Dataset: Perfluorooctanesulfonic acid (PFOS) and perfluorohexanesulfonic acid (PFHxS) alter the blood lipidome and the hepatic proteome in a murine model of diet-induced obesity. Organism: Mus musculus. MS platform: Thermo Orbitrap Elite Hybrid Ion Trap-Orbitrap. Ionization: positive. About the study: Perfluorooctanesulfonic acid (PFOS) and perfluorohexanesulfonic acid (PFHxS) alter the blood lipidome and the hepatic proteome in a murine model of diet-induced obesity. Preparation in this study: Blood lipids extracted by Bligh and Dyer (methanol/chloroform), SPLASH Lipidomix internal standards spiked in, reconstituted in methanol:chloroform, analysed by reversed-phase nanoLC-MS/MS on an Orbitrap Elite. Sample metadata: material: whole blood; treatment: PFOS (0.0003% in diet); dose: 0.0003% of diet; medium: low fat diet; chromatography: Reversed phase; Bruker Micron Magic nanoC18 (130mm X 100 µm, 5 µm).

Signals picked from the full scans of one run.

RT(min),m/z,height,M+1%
0.15,382.189,2.2e4,-
0.15,366.282,1.7e4,-
0.15,421.183,1.3e4,-
0.15,403.194,1.3e4,-
0.15,435.220,1.3e4,-
0.15,451.194,1.2e4,-
0.15,373.183,9.5e3,-
0.15,357.188,8.9e3,-
0.15,401.215,8.7e3,-
0.15,391.109,6.7e3,-
0.45,423.199,3.1e4,-
0.45,390.110,2.7e4,-
0.45,675.377,2.4e4,-
0.51,367.313,2.8e4,-
2.70,495.063,3.7e3,-
2.78,391.016,1.8e4,9
2.78,386.930,2.9e3,-
2.78,366.924,2.9e3,-
2.78,442.871,2.2e3,-
2.78,350.893,2.0e3,-
2.78,364.926,1.4e3,-
2.85,362.930,5.6e3,-
2.85,370.882,3.3e3,-
2.85,352.872,2.8e3,-
2.85,384.912,2.3e3,-
2.85,370.897,1.7e3,-
2.85,365.135,1.7e3,-
2.85,465.083,1.6e3,-
2.85,424.995,1.5e3,-
2.85,352.909,1.3e3,-
2.85,440.907,1.1e3,-
2.85,566.799,1.1e3,-
2.85,378.942,1.1e3,-
2.85,418.880,1.1e3,-
2.85,534.863,1.1e3,-
2.85,451.036,9.9e2,-
2.85,385.154,8.9e2,-
2.90,425.287,7.7e3,23
2.90,358.990,7.3e3,-
2.90,377.000,5.4e3,-
